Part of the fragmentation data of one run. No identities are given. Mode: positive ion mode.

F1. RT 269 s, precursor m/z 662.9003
mz|rel. int.
662.903|1000
645.793|63
645.286|280
622.040|248
619.879|74
619.381|60
485.293|230
325.192|66
243.135|117
225.128|230
212.108|81
129.106|62
127.042|108
86.098|249

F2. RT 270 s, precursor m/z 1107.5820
mz|rel. int.
597.391|106
571.410|91
457.376|155
441.373|107
440.369|317
439.366|1000
423.368|149
422.358|301
421.354|745
381.322|151
163.064|336
159.031|130
145.052|136
141.020|198

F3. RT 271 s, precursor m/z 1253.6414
mz|rel. int.
599.406|187
442.385|102
441.381|308
424.374|317
423.370|1000
405.359|218
339.098|79
321.087|82
295.107|180
259.086|82
163.063|318
145.052|157
141.020|90
133.051|124

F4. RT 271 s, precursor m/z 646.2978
mz|rel. int.
646.299|599
557.115|428
539.102|123
498.097|169
497.092|1000
442.104|115
441.102|324
424.091|97
423.374|133
423.089|469
381.081|177
279.058|343
203.182|109
145.050|266

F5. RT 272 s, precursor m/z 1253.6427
mz|rel. int.
599.406|172
442.385|89
441.381|287
424.374|314
423.370|1000
406.363|72
405.359|219
321.087|89
295.107|167
259.085|78
163.063|337
145.052|181
141.020|96
133.051|145

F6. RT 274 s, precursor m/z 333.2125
mz|rel. int.
288.209|143
287.205|757
269.195|461
260.213|145
259.210|1000
257.195|149
251.184|123
241.199|320
199.152|106
185.136|90
159.120|104
149.099|80
147.119|81
133.104|90

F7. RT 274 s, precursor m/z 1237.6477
mz|rel. int.
599.406|160
442.385|102
441.382|331
424.374|301
423.370|1000
405.359|216
295.108|137
217.199|70
163.063|146
147.067|130
145.052|100
141.020|74
133.052|121
129.056|75

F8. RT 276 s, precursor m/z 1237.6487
mz|rel. int.
501.157|118
425.386|330
423.371|190
407.376|282
339.099|388
325.119|258
321.088|331
295.108|421
259.086|135
163.063|1000
159.031|139
145.052|262
141.020|130
133.052|167

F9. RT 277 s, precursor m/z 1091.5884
mz|rel. int.
599.407|131
442.385|72
441.382|225
424.375|322
423.371|1000
405.360|227
295.109|141
259.086|78
217.199|79
163.063|305
159.031|88
145.051|164
141.020|157
133.052|117

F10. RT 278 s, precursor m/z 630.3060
mz|rel. int.
559.134|112
541.118|145
482.098|144
481.096|1000
425.107|361
408.381|116
407.375|278
279.041|313
203.184|99
201.166|87
145.053|104
141.020|143
129.102|87
120.083|105

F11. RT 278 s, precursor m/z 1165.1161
mz|rel. int.
819.465|230
599.404|160
441.382|383
425.384|268
424.373|222
423.370|1000
407.377|458
405.356|216
339.095|261
295.109|323
163.062|865
159.032|333
145.052|458
133.051|166

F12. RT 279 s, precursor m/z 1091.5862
mz|rel. int.
599.406|131
442.386|77
441.382|182
424.374|292
423.371|1000
406.367|77
405.359|258
295.107|147
163.063|334
159.029|86
145.052|178
141.021|175
133.052|147
127.041|76

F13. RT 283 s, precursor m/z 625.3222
mz|rel. int.
623.045|260
622.041|1000
540.018|114
478.000|47

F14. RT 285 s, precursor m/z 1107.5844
mz|rel. int.
615.403|113
597.391|95
571.411|137
457.377|126
440.369|321
439.366|1000
423.368|72
422.359|189
421.355|589
381.322|224
163.063|230
159.031|68
145.052|98
141.021|125

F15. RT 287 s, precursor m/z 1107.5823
mz|rel. int.
615.402|93
597.390|92
571.411|124
457.376|110
440.369|306
439.366|1000
423.368|76
422.359|184
421.355|603
381.322|228
163.063|254
159.032|83
145.052|122
141.020|146

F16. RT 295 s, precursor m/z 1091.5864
mz|rel. int.
599.406|136
574.430|84
573.427|200
555.415|127
441.381|207
424.374|326
423.370|1000
406.362|63
405.359|216
203.183|155
163.063|248
159.031|98
145.052|112
141.020|200

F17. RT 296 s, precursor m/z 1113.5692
mz|rel. int.
1113.570|1000
1111.577|11
565.779|26
565.269|39
539.107|24
523.137|70
439.356|10
424.373|19
423.370|50
163.062|11
145.053|30
127.039|10
95.088|12

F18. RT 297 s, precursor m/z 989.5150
mz|rel. int.
472.359|310
471.355|896
454.349|358
453.345|1000
441.344|160
435.334|187
425.350|117
413.313|151
407.338|130
203.183|111
163.062|321
159.033|107
145.053|138
141.020|197

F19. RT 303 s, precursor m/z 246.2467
mz|rel. int.
246.246|1000
228.237|193
202.217|50
106.088|165
88.079|89
70.068|51

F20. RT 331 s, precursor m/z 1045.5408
mz|rel. int.
599.407|99
582.401|57
581.396|97
527.383|72
509.374|58
425.377|73
424.371|408
423.369|1000
406.365|114
405.356|212
365.327|58
217.200|123
163.061|186
141.019|99

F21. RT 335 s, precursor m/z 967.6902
mz|rel. int.
631.403|59
613.385|110
455.362|1000
437.351|286
397.317|109
301.220|50
261.188|79
207.174|50
177.043|91
163.065|114
159.033|120
145.054|78
141.021|142
120.083|80

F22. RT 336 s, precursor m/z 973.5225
mz|rel. int.
613.387|121
457.372|102
456.364|374
455.361|1000
439.365|129
438.352|168
437.351|425
421.356|66
397.317|63
261.189|80
163.062|271
159.032|118
145.053|101
141.020|181

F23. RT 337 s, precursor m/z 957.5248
mz|rel. int.
458.380|140
457.376|386
441.377|87
440.369|322
439.366|1000
423.367|97
422.359|222
421.354|701
321.088|75
219.177|62
163.063|507
159.031|81
145.052|175
141.020|193

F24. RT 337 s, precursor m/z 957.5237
mz|rel. int.
458.377|130
457.376|359
441.379|146
440.369|339
439.365|1000
423.367|161
422.358|236
421.354|775
321.086|104
219.178|71
163.062|544
159.031|112
145.052|203
141.020|176

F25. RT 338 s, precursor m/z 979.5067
mz|rel. int.
979.506|1000
523.136|84
498.239|113
443.386|66
442.382|73
441.379|78
440.371|70
424.375|72
423.369|96
422.358|59
177.042|63
163.063|68
159.031|96
141.020|107

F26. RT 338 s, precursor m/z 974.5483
mz|rel. int.
442.384|312
441.381|1000
424.374|310
423.370|998
353.077|398
335.066|222
317.055|222
217.198|121
203.182|130
177.042|521
163.063|160
159.031|738
145.052|128
141.020|720

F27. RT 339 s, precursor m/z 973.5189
mz|rel. int.
442.384|286
441.381|886
424.373|336
423.370|958
405.360|126
353.077|329
335.065|183
317.055|224
217.198|137
203.183|184
177.042|591
163.062|146
159.031|761
141.020|1000

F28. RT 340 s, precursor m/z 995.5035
mz|rel. int.
995.502|1000
979.973|74
659.413|65
658.424|98
657.410|285
537.117|140
482.388|56
481.379|70
361.083|48

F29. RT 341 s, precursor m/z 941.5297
mz|rel. int.
457.375|322
440.368|335
439.364|980
424.374|346
423.369|1000
422.355|203
421.353|728
405.360|313
163.062|478
159.032|273
147.067|346
145.051|166
141.019|325
129.056|248

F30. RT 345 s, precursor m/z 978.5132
mz|rel. int.
816.969|200
658.416|503
657.408|865
557.109|238
524.141|229
523.134|1000
521.113|225
499.748|360
499.250|470
481.378|181
441.379|321
424.375|204
423.374|280
163.064|213

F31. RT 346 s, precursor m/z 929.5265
mz|rel. int.
599.405|82
441.380|146
425.379|130
424.374|513
423.370|1000
406.361|162
405.357|286
229.199|93
203.181|106
189.166|86
177.167|82
159.030|93
141.020|184
129.058|104

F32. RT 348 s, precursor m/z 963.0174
mz|rel. int.
733.830|313
733.327|437
660.293|320
507.142|1000
500.756|429
500.255|896
491.248|507
442.382|398
441.379|710
424.374|457
423.369|861
147.068|799
129.056|861
85.031|409

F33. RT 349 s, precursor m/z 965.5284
mz|rel. int.
965.527|1000
733.323|14
508.143|16
507.141|102
500.758|18
500.253|32
491.251|22
481.097|15
441.379|15
423.370|24
203.185|16
147.067|35
129.056|33
85.030|19

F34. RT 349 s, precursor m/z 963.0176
mz|rel. int.
963.022|146
889.999|139
508.153|164
507.140|1000
500.254|302
491.249|129
442.383|256
441.384|613
424.375|341
423.368|621
217.199|204
147.068|272
141.022|137
129.055|234

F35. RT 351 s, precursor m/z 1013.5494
mz|rel. int.
599.403|81
581.397|85
512.388|89
511.388|297
493.375|215
481.377|80
424.375|300
423.370|1000
405.358|151
217.197|91
203.183|95
147.067|91
141.019|129
129.058|97

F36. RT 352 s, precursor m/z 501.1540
mz|rel. int.
163.062|272
159.032|178
145.052|402
142.021|81
141.020|1000
127.040|178
103.042|52
97.030|96
95.016|42
91.041|143
85.031|137

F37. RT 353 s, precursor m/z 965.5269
mz|rel. int.
965.527|1000
558.117|40
557.112|126
524.141|50
523.138|253
497.089|85
426.387|118
425.386|117
408.377|43
407.376|40
205.200|41
163.062|129
145.050|43
141.020|43

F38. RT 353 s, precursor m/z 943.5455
mz|rel. int.
441.383|534
425.384|567
424.373|195
423.368|514
407.372|173
339.096|146
233.194|146
203.181|159
177.041|269
163.063|1000
159.030|350
145.052|483
141.020|427
127.041|144

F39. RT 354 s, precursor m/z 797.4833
mz|rel. int.
599.405|114
442.385|260
441.381|744
424.374|326
423.370|1000
405.359|127
233.194|103
221.194|120
217.198|153
203.182|214
189.167|106
163.062|226
159.031|167
141.020|513

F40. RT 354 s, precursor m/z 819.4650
mz|rel. int.
819.467|1000
427.222|25
418.221|9
379.086|8
362.091|9
361.081|97
343.071|10
281.066|9

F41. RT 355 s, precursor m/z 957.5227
mz|rel. int.
597.387|97
441.371|56
440.368|317
439.364|1000
422.357|151
421.354|467
409.354|46
381.323|63
245.194|112
219.177|85
163.062|185
159.032|68
145.051|97
141.020|187

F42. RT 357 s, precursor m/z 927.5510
mz|rel. int.
426.388|250
425.385|1000
407.376|341
305.091|155
217.197|104
205.199|147
203.181|106
191.182|100
177.167|102
163.062|358
159.031|172
147.067|552
141.020|235
129.057|331

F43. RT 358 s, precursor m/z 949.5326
mz|rel. int.
949.530|1000
525.143|46
508.148|49
507.143|332
507.084|39
481.095|39
445.136|31
427.391|47
426.393|77
425.379|91
408.380|50
331.102|34
147.066|34
129.055|58

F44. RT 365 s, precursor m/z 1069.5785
mz|rel. int.
599.405|78
567.415|124
441.380|59
424.374|321
423.370|1000
406.362|73
405.359|226
217.199|86
203.183|55
147.067|74
145.052|265
141.020|77
129.056|58
127.041|95

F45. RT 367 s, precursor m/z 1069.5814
mz|rel. int.
599.404|74
568.419|47
567.415|87
424.372|317
423.370|1000
406.363|63
405.359|212
217.198|89
203.183|68
147.067|84
145.052|276
141.020|76
129.057|66
127.041|102

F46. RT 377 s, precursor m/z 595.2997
mz|rel. int.
336.267|228
335.264|1000
261.225|120
261.041|48
173.022|52
155.011|108
98.985|49

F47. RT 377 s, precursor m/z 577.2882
mz|rel. int.
335.264|302
262.228|82
261.224|411
243.215|71
173.134|96
155.012|1000
149.135|62
147.121|67
135.118|116
121.107|102
109.104|80
107.088|69
98.988|251
95.086|63

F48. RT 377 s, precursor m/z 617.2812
mz|rel. int.
617.280|1000
558.028|122
540.018|247
477.995|128
455.223|182
438.214|156
437.212|466
375.256|82
336.265|86
335.263|261
283.022|505
265.012|168
203.055|100
176.995|91

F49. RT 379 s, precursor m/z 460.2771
mz|rel. int.
415.219|61
281.140|51
147.064|45
136.083|52
135.082|540
133.106|41
129.057|46
120.089|150
119.087|1000
111.045|42
107.087|245

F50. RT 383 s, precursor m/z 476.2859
mz|rel. int.
336.268|171
335.263|1000
304.270|105
184.076|335
135.120|69
125.001|44
123.119|46
121.102|101
119.088|77
104.110|98
95.087|61
93.072|42

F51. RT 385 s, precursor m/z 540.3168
mz|rel. int.
540.312|240
482.244|191
481.239|558
357.248|133
337.267|69
336.268|125
335.263|479
335.195|54
240.105|45
184.077|53
146.983|1000
109.104|63
104.110|42

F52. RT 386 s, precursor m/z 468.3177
mz|rel. int.
468.314|209
450.303|47
258.117|44
185.082|70
184.075|1000
125.001|72
104.108|172
86.100|45

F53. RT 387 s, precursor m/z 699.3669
mz|rel. int.
699.371|1000
537.315|119
520.254|55
471.195|55

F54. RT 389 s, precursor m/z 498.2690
mz|rel. int.
498.266|127
471.194|107
456.227|239
455.226|1000
443.221|60
437.213|139
375.260|97
336.266|51
335.263|226
195.004|168
120.971|64

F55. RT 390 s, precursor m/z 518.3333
mz|rel. int.
518.333|247
500.323|48
185.079|68
184.076|1000
125.002|66
104.109|195

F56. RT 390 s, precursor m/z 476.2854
mz|rel. int.
336.267|155
335.262|517
307.288|235
306.284|1000
305.270|64
304.268|127
261.226|45
184.075|133
121.103|122
98.987|61
95.086|47
93.071|48

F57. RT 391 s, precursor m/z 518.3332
mz|rel. int.
518.333|173
185.079|63
184.076|1000
125.001|72
104.109|210
86.098|41

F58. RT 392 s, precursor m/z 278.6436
mz|rel. int.
228.980|148
216.984|447
198.971|244
190.965|167
184.077|1000
172.955|189
162.949|239
154.945|271
149.013|300
136.933|324
131.004|240
125.002|385
112.993|214
104.109|340

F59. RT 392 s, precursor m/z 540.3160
mz|rel. int.
540.314|195
483.245|48
482.244|258
481.240|1000
335.264|130
335.194|46
146.983|195
104.109|271

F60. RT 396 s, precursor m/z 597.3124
mz|rel. int.
338.284|230
337.280|1000
335.081|47
263.238|51
261.039|57
173.024|51
155.013|132
121.103|40

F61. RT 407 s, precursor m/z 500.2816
mz|rel. int.
500.287|84
473.205|67
458.241|182
457.240|1000
439.226|106
378.278|50
377.273|124
337.277|196
195.006|152
120.965|69

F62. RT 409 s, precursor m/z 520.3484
mz|rel. int.
520.349|218
502.338|44
185.079|63
184.076|1000
125.001|69
104.109|211

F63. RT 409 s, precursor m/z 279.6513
mz|rel. int.
228.980|201
216.980|287
198.972|282
190.965|190
184.076|1000
180.962|274
172.956|177
154.943|191
136.932|161
131.003|234
125.002|239
112.992|300
104.109|493
86.099|202

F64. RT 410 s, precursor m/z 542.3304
mz|rel. int.
542.332|197
502.337|58
485.263|49
484.260|279
483.256|1000
473.206|47
338.284|48
337.280|136
184.074|46
146.984|183
105.111|40
104.109|376

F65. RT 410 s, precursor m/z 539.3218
mz|rel. int.
502.335|63
484.261|204
483.255|1000
473.205|63
337.281|165
337.211|49
184.077|66
146.982|220
104.109|422
86.098|41

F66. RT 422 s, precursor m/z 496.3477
mz|rel. int.
496.347|165
313.279|56
185.078|65
184.075|1000
125.001|86
104.108|214
86.099|43

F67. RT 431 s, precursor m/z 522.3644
mz|rel. int.
522.363|275
504.353|57
339.296|52
185.077|60
184.076|1000
125.001|45
104.109|197

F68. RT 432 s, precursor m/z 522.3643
mz|rel. int.
522.363|187
185.078|78
184.076|1000
125.002|59
104.109|217

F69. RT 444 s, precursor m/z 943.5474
mz|rel. int.
601.423|86
583.410|131
426.388|340
425.384|1000
408.379|98
407.375|373
367.339|82
299.279|85
231.213|81
205.197|82
163.062|221
159.030|88
145.050|99
141.020|229

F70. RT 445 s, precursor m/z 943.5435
mz|rel. int.
601.420|94
583.414|93
426.388|306
425.383|1000
407.372|246
367.343|97
339.092|68
219.178|81
205.198|210
203.183|87
163.061|287
159.032|116
145.053|85
141.021|198

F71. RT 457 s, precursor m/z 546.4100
mz|rel. int.
529.378|378
403.240|196
292.240|140
291.234|578
247.209|1000
209.120|299
177.108|242
165.092|225
133.086|558
121.062|179
89.060|338

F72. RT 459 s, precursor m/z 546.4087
mz|rel. int.
530.380|94
529.378|158
403.240|294
292.239|196
291.236|874
247.210|1000
209.119|223
177.116|319
165.093|276
147.080|178
134.092|94
133.087|729
121.068|258
89.063|270

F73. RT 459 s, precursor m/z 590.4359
mz|rel. int.
590.431|149
573.405|413
447.264|266
335.268|128
292.239|203
291.234|1000
248.210|135
247.208|911
209.118|141
177.115|313
165.094|220
133.087|786
121.067|218
89.061|420

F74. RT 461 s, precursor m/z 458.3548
mz|rel. int.
377.199|178
315.184|487
291.236|367
248.210|178
247.211|674
227.129|125
209.120|229
177.112|121
165.092|437
147.085|318
135.082|131
133.089|223
121.066|1000
89.061|335

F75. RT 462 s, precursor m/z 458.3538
mz|rel. int.
337.166|183
315.186|451
291.233|391
248.211|152
247.210|582
209.121|335
165.091|218
147.083|344
133.087|290
121.066|1000
119.084|163

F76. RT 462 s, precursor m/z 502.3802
mz|rel. int.
359.211|483
291.238|825
248.208|294
247.207|777
177.116|446
165.094|654
135.084|375
133.089|1000
121.066|621
89.060|684

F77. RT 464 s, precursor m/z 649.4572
mz|rel. int.
649.460|1000
264.267|37
184.076|193

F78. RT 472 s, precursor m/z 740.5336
mz|rel. int.
601.517|146
600.516|475
599.512|1000
337.279|56
330.288|46
314.282|86
313.277|332
306.281|174
305.271|66
304.265|209
239.238|75
95.088|41
91.055|41

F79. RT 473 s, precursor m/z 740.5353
mz|rel. int.
601.514|115
600.519|477
599.511|1000
423.087|42
361.251|45
330.279|42
313.280|287
306.282|133
305.268|46
304.267|213
203.181|42
184.076|44
123.118|40
119.089|41

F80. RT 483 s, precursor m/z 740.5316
mz|rel. int.
601.518|107
600.514|421
599.512|1000
314.279|59
313.278|274
306.279|72
304.266|92
239.240|55
203.183|46

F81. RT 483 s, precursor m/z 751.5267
mz|rel. int.
751.531|1000
385.282|72
184.075|275

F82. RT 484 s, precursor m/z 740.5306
mz|rel. int.
601.519|72
600.513|466
599.511|1000
330.279|56
314.284|69
313.278|338
306.283|75
304.265|127
239.239|47
203.181|51
184.074|43
95.088|41

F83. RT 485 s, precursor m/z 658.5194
mz|rel. int.
658.522|159
460.288|160
459.290|513
415.252|72
265.165|85
221.139|69
177.114|365
133.087|1000
89.062|326

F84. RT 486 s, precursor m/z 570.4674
mz|rel. int.
372.231|128
371.232|549
283.177|55
178.117|61
177.113|344
133.088|1000
133.056|63
89.061|440

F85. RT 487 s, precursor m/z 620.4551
mz|rel. int.
620.451|652
602.030|54
558.022|307
541.015|126
540.012|1000
478.990|45
477.995|410
476.000|214
455.991|214
415.978|119
413.981|115
393.972|189
351.968|64
331.960|45

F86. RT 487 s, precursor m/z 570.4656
mz|rel. int.
372.235|104
371.234|451
239.153|65
221.142|75
178.114|71
177.115|255
175.098|54
133.087|1000
89.061|389

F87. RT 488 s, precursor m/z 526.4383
mz|rel. int.
365.117|112
328.209|123
327.205|816
283.179|198
239.150|94
177.115|561
133.087|1000
89.061|493

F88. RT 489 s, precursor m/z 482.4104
mz|rel. int.
480.557|447
284.180|186
283.178|253
258.005|111
239.154|242
177.115|183
133.087|1000
89.062|618

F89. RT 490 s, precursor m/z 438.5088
mz|rel. int.
438.509|1000
239.151|37
133.087|134
89.062|38

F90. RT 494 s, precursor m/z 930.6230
mz|rel. int.
930.622|85
846.578|94
629.544|97
628.545|528
627.544|1000
625.527|47
342.309|48
341.309|194
304.077|77
268.060|46
220.038|53
203.180|49
188.094|105

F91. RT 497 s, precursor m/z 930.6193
mz|rel. int.
930.611|65
847.584|52
846.574|61
629.548|146
628.546|519
627.542|1000
625.525|63
341.308|174
304.084|63
220.039|59
203.182|41
188.094|90
152.073|41

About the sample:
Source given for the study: food metagenome
Instrument: maXis
Preparation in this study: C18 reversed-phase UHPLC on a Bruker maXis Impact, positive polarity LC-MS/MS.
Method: maXis Impact C18 RP-UHPLC positive mode
Material: plum spread
Setting: food
Project: GFOP CMI workshop test data
